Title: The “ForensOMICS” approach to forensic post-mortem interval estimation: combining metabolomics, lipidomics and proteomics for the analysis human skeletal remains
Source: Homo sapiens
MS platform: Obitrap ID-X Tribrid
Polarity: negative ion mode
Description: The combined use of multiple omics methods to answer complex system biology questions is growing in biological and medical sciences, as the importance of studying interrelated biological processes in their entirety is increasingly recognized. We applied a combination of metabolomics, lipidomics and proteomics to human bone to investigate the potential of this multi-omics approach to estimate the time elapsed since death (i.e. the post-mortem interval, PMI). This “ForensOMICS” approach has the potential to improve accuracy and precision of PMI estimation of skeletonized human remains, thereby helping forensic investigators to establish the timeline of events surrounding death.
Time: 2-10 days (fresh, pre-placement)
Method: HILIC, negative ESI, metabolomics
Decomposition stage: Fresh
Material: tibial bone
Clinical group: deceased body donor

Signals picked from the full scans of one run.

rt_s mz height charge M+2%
172 905.593 5.7e4 - -
172 724.463 5.7e4 - -
172 583.213 4.9e4 - -
172 825.569 4.7e4 1 -
172 752.256 4.7e4 - -
172 441.279 4.5e4 - -
172 503.372 4.2e4 - -
172 599.327 4.1e4 - -
172 774.484 3.6e4 - -
172 491.316 3.5e4 - -
172 861.606 3.1e4 - -
172 590.279 7.8e4 1 -
172 580.528 6.1e4 - -
172 400.146 4.8e4 - -
172 833.574 3.9e4 - -
172 705.492 3.9e4 1 -
173 809.575 1.5e5 1 -
173 923.501 1.1e5 1 -
173 699.463 8.8e4 1 -
173 527.287 8.3e4 - -
173 689.436 5.9e4 1 -
173 397.087 5.8e4 - -
173 361.269 5.5e4 - -
173 719.470 4.9e4 - -
173 721.448 4.3e4 - -
173 722.449 4.2e4 - -
173 1037.707 3.9e4 1 -
173 715.452 3.6e4 - -
173 547.178 3.6e4 - -
173 477.156 3.6e4 - -
173 646.422 3.3e4 - -
173 571.333 3.2e4 - -
173 713.474 3.1e4 - -
173 669.491 3.0e4 - -
173 702.478 1.3e5 1 16
173 701.477 1.3e5 - -
173 627.408 8.9e4 1 -
173 744.488 8.3e4 1 -
173 685.560 7.7e4 1 -
173 716.456 7.0e4 - -
173 411.268 6.4e4 - -
173 438.287 6.2e4 - -
173 718.472 6.1e4 - -
173 506.323 6.0e4 1 -
173 1104.968 5.1e4 - -
173 580.383 5.0e4 1 -
173 377.299 5.0e4 - -
173 698.448 3.6e4 - -
173 780.562 3.5e4 - -
173 641.515 3.3e4 - -
173 1035.692 3.2e4 1 -
173 453.318 3.0e4 - -
173 683.153 2.9e4 - -
174 727.607 1.4e5 1 20
174 835.590 1.3e5 1 -
174 641.374 1.1e5 - -
174 683.469 1.0e5 1 -
174 537.320 8.5e4 - -
174 379.177 5.9e4 - -
174 742.472 5.3e4 - -
174 396.257 5.1e4 - -
174 739.533 4.4e4 - -
174 449.159 4.0e4 - -
174 725.518 3.7e4 - -
174 852.591 3.7e4 - -
174 894.643 3.6e4 1 -
174 1052.687 3.4e4 - -
174 431.190 3.4e4 - -
174 747.464 3.3e4 - -
174 615.166 3.2e4 - -
174 747.527 3.1e4 - -
174 1051.686 3.0e4 - -
174 496.338 8.9e4 1 -
174 567.086 5.1e4 - -
174 689.391 4.0e4 - -
174 585.398 3.9e4 1 -
174 644.400 3.8e4 - -
174 799.465 3.2e4 - -
175 362.263 4.0e4 - -
176 360.266 9.2e4 - -
176 509.328 6.7e4 - -
176 880.584 4.3e4 1 -
176 740.458 3.6e4 - -
176 477.357 3.0e4 - -
176 369.157 1.3e5 - -
176 825.479 8.5e4 1 -
176 605.403 4.0e4 1 -
176 387.285 3.1e4 - -
177 479.318 4.0e4 - -
177 839.458 3.0e4 1 -
178 823.462 2.9e4 - -
178 772.374 8.7e4 1 31
178 387.201 4.3e4 - -
179 645.128 8.5e4 1 59
180 552.365 1.5e5 1 -
180 672.147 6.3e4 1 40
182 467.335 4.0e4 1 -
184 582.375 5.8e4 1 -
184 532.300 8.4e4 1 -
184 834.546 3.4e4 1 -
185 791.564 5.5e4 1 -
185 600.287 4.1e4 - -
185 668.274 3.0e4 - -
185 622.367 3.8e4 - -
185 929.574 3.6e4 1 -
187 580.395 3.6e4 - -
187 656.822 3.2e4 - -
187 650.865 3.1e4 - -
187 401.289 7.1e4 - -
187 655.419 6.1e4 1 -
187 391.260 5.4e4 - -
187 354.278 4.6e4 1 -
187 977.595 4.3e4 - -
187 994.585 3.1e4 - -
188 978.598 4.4e4 - -
188 535.383 3.1e4 - -
188 582.878 5.3e4 - -
188 628.416 4.4e4 - -
188 967.566 3.7e4 - -
189 380.294 4.0e4 - -
189 789.548 3.1e4 1 -
189 493.334 6.2e4 1 -
189 681.492 3.9e4 1 -
190 466.328 8.8e4 1 -
191 656.882 3.5e4 - -
191 670.495 3.3e4 - -
191 531.370 3.2e4 - -
191 385.294 4.7e4 1 -
192 669.492 4.7e4 - -
192 559.344 1.4e5 1 -
192 517.297 6.2e4 - -
192 651.297 3.6e4 - -
192 383.144 3.3e4 - -
193 445.258 1.1e5 1 -
193 530.368 7.5e4 - -
193 726.384 6.3e4 1 22
193 730.327 6.3e4 1 38
193 684.337 4.6e4 - -
193 605.334 3.6e4 - -
194 537.320 8.5e4 1 -
194 412.121 8.1e4 1 -
194 873.605 4.0e4 - -
194 635.302 3.4e4 - -
194 815.564 3.1e4 - -
195 521.325 6.0e4 - -
196 477.356 4.8e4 - -
197 513.333 8.6e4 1 26
197 442.352 3.3e4 - -
198 593.476 4.3e4 - -
198 637.338 3.5e4 - -
199 677.431 9.5e4 1 -
199 520.383 1.3e5 1 -
200 827.495 1.2e5 1 -
200 801.479 7.5e4 1 -
200 843.488 4.1e4 1 -
200 537.199 3.1e4 - -
200 373.043 3.0e4 - -
201 523.362 1.4e5 1 -
201 540.352 7.9e4 - -
201 439.352 7.4e4 - -
201 596.391 6.5e4 1 -
201 747.506 6.3e4 - -
201 693.466 4.7e4 - -
201 700.463 4.0e4 - -
201 732.437 3.9e4 - -
201 755.490 3.7e4 - -
201 634.343 3.5e4 - -
201 644.380 3.4e4 - -
201 681.454 3.4e4 - -
201 806.623 3.3e4 - -
201 1037.704 3.0e4 1 -
201 879.579 3.0e4 - -
202 692.537 5.5e4 - -
202 699.460 5.4e4 - -
202 683.466 3.7e4 - -
202 685.168 3.4e4 - -
202 686.427 3.3e4 - -
202 546.309 3.0e4 - -
202 569.334 1.3e5 - -
202 509.349 1.0e5 1 -
202 390.890 9.8e4 - -
202 380.270 9.6e4 - -
202 763.642 8.3e4 1 -
202 568.537 5.4e4 - -
202 397.087 5.3e4 - -
202 422.111 4.2e4 - -
202 370.158 3.5e4 - -
202 513.298 3.2e4 - -
203 648.368 9.8e4 1 49
203 458.877 9.7e4 - -
203 433.294 8.4e4 1 -
203 660.398 7.6e4 - -
203 402.161 6.8e4 1 36
203 468.313 6.2e4 - -
203 452.860 5.8e4 - -
203 724.461 5.1e4 - -
203 773.485 4.5e4 - -
203 650.456 3.8e4 - -
203 586.324 3.2e4 - -
203 641.105 3.1e4 1 -
